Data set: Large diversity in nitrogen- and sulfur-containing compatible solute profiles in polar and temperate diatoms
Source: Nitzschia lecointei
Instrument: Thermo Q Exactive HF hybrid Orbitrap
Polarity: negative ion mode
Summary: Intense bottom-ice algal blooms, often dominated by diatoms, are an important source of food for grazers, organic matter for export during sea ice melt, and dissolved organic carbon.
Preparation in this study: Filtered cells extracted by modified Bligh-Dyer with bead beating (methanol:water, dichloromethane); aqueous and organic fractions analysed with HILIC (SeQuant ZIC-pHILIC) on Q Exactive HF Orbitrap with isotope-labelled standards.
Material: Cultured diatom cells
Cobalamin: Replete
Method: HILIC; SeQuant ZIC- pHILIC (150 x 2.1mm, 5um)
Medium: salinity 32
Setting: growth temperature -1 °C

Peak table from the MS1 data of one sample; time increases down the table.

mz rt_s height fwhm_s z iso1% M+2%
114.019 680 2.0e5 25 - - -
215.068 681 1.7e5 11 - - -
148.961 681 1.2e5 14 - - -
140.965 681 1.1e5 10 - - -
65.013 682 5.6e5 7 - - -
138.066 682 2.0e5 12 - - -
91.021 682 1.2e5 6 - - -
112.998 682 9.9e4 11 - - -
61.005 684 3.1e5 30 - - -
75.993 685 1.6e5 9 - - -
61.017 686 3.9e5 18 - - -
85.028 686 1.4e5 24 - - -
132.983 687 1.4e5 9 - - -
105.045 688 5.9e5 4 - - -
171.067 688 4.8e5 4 - - -
130.040 688 4.6e5 7 - - -
163.062 688 4.2e5 4 - - -
110.035 688 2.3e5 11 - - -
146.071 688 1.9e5 21 - - -
164.035 688 1.1e5 19 - - -
402.165 688 1.0e5 8 - - -
190.073 688 9.7e4 13 - - -
61.017 691 5.9e5 18 - - -
61.008 691 1.8e5 10 - - -
226.964 691 1.5e5 4 - - -
73.028 691 1.5e5 11 - - -
77.968 691 7.8e4 9 - - -
96.969 692 2.9e5 14 - - -
60.979 692 2.0e5 14 - - -
513.199 692 1.8e5 7 - - -
226.048 693 6.3e5 12 - - -
152.995 693 5.3e5 12 - - -
181.026 693 4.3e5 12 - - -
237.002 693 3.0e5 8 - - -
192.988 693 2.9e5 13 - - -
164.071 693 1.4e5 6 - - -
575.200 693 1.2e5 6 - - -
242.080 694 4.8e5 7 - - -
241.072 694 2.7e5 10 - - -
292.072 694 2.3e5 7 - - -
167.011 694 2.2e5 11 - - -
428.110 694 3.7e5 9 - - -
112.998 694 1.0e5 9 - - -
60.957 695 3.0e5 54 - - -
84.008 695 1.4e5 14 - - -
302.101 695 1.2e5 4 - - -
125.000 696 2.6e5 12 - - -
347.059 698 1.8e5 14 - - -
157.015 699 5.3e5 135 - - -
61.003 699 4.7e5 6 - - -
85.028 699 1.6e5 49 - - -
115.039 700 1.2e5 63 - - -
147.042 701 2.1e5 11 - - -
293.100 701 1.1e5 11 - - -
186.025 702 6.1e5 13 - - -
150.066 702 4.3e5 4 - - -
186.078 702 4.1e5 4 - - -
134.035 702 3.9e5 8 - - -
174.040 702 3.4e5 10 - - -
111.055 702 3.1e5 8 - - -
121.040 702 2.3e5 6 - - -
177.078 702 2.0e5 28 - - -
190.073 702 1.3e5 6 - - -
165.040 702 1.1e5 8 - - -
172.062 702 9.3e4 10 - - -
61.017 702 5.7e5 17 - - -
315.069 702 4.3e5 12 1 20 -
87.044 702 1.7e5 30 - - -
188.023 702 1.3e5 5 - - -
89.023 702 1.1e5 9 - - -
315.081 703 5.3e5 11 - - -
161.045 703 3.9e5 18 - - -
191.019 703 1.1e5 17 - - -
88.003 703 1.1e5 6 - - -
173.046 703 1.0e5 16 - - -
168.027 704 6.7e5 14 - - -
131.034 704 6.6e5 12 - - -
92.049 704 2.2e5 4 - - -
337.051 704 1.6e5 12 - - -
100.039 704 1.2e5 14 - - -
103.998 704 9.8e4 13 - - -
141.001 705 1.2e5 35 - - -
112.998 705 1.1e5 8 - - -
488.163 706 4.0e5 12 - - -
202.003 706 2.3e5 13 - - -
84.008 707 1.6e5 27 - - -
93.008 707 1.2e5 10 - - -
91.021 708 1.3e5 13 - - -
164.011 709 5.7e5 13 - - -
313.053 709 3.2e5 10 - - -
227.481 709 2.0e5 15 - - -
213.074 710 2.2e5 20 - - -
301.053 710 1.9e5 8 - - -
61.010 710 1.8e5 13 - - -
662.103 711 2.2e5 12 - - -
301.066 711 2.0e5 8 - - -
101.060 711 1.1e5 15 - - -
114.055 711 8.7e4 7 - - -
61.017 713 3.1e5 22 - - -
352.997 713 1.1e5 6 - - -
174.078 713 1.0e5 7 - - -
87.019 713 1.0e5 7 - - -
287.050 714 4.2e5 9 - - -
154.011 714 4.0e5 19 - - -
117.018 714 3.6e5 6 - - -
214.080 714 2.3e5 34 - - -
198.078 714 1.7e5 19 - - -
115.075 714 1.3e5 35 - - -
143.107 714 1.3e5 18 - - -
121.043 715 6.4e5 4 - - -
115.003 715 3.5e5 14 - - -
474.147 715 3.3e5 11 - - -
60.979 715 2.8e5 48 - - -
114.019 715 2.7e5 24 - - -
309.020 715 1.4e5 9 - - -
92.024 716 7.0e5 4 - - -
131.035 716 6.7e5 4 - - -
148.051 716 6.4e5 4 - - -
130.040 716 6.2e5 6 - - -
68.013 716 6.1e5 4 - - -
120.056 716 6.0e5 19 - - -
136.051 716 5.7e5 4 - - -
82.029 716 5.7e5 4 - - -
105.045 716 5.6e5 6 - - -
122.035 716 5.6e5 4 - - -
163.062 716 5.5e5 7 - - -
81.045 716 5.5e5 4 - - -
82.040 716 5.1e5 5 - - -
123.055 716 4.7e5 5 - - -
95.024 716 4.7e5 4 - - -
107.024 716 4.5e5 4 - - -
159.067 716 4.4e5 20 - - -
133.051 716 4.2e5 6 - - -
110.035 716 4.0e5 4 - - -
124.051 716 3.5e5 5 - - -
99.019 716 3.1e5 6 - - -
189.078 716 3.0e5 6 - - -
162.066 716 2.9e5 5 - - -
147.067 716 2.9e5 22 - - -
90.009 716 2.7e5 5 - - -
187.062 716 2.6e5 5 - - -
119.024 716 1.9e5 8 - - -
173.083 716 1.7e5 15 - - -
111.019 716 1.5e5 6 - - -
160.051 716 1.5e5 9 - - -
72.008 716 1.3e5 9 - - -
191.056 716 1.1e5 8 - - -
137.035 716 1.0e5 11 - - -
287.038 717 2.2e5 9 - - -
60.978 717 2.1e5 20 - - -
172.010 718 4.4e5 21 - - -
60.973 718 2.1e5 10 - - -
164.035 718 8.6e4 10 - - -
205.072 719 1.7e5 11 - - -
112.998 720 1.1e5 15 - - -
187.987 721 1.8e5 16 - - -
77.053 722 6.2e5 10 - - -
73.028 722 4.0e5 14 - - -
113.023 722 1.7e5 13 - - -
102.027 723 2.0e5 8 - - -
227.480 723 1.7e5 9 - - -
120.037 724 1.8e5 9 - - -
170.009 724 1.2e5 13 - - -
91.021 724 1.1e5 6 - - -
82.029 726 4.6e5 5 - - -
81.045 726 4.4e5 8 - - -
93.008 726 3.3e5 8 - - -
90.009 726 2.8e5 13 - - -
195.030 726 2.4e5 11 - - -
125.035 726 2.2e5 6 - - -
97.040 726 1.8e5 10 - - -
116.024 726 1.2e5 23 - - -
123.019 726 1.1e5 7 - - -
99.008 726 1.1e5 12 - - -
60.957 727 3.3e5 34 - - -
61.027 728 2.9e5 17 - - -
93.033 728 2.4e5 14 - - -
100.984 729 2.6e5 8 - - -
339.904 729 1.7e5 38 - - -
181.014 730 3.5e5 7 - - -
172.957 730 2.6e5 27 - - -
173.082 730 1.7e5 14 - - -
171.006 730 1.2e5 16 - - -
146.024 731 1.1e5 13 - - -
172.062 731 1.1e5 14 - - -
233.052 732 3.4e5 11 - - -
61.004 732 2.8e5 28 - - -
131.082 732 1.1e5 7 - - -
389.080 733 1.6e5 14 - - -
108.019 733 1.1e5 5 - - -
87.008 734 2.1e5 37 - - -
190.073 734 1.3e5 26 - - -
195.051 734 1.2e5 13 - - -
387.151 734 1.1e5 7 - - -
229.048 735 2.6e5 10 - - -
194.035 735 1.3e5 7 - - -
194.905 736 1.9e5 41 - - -
255.034 736 1.3e5 12 - - -
113.023 737 1.0e5 6 - - -
137.940 737 9.5e4 12 - - -
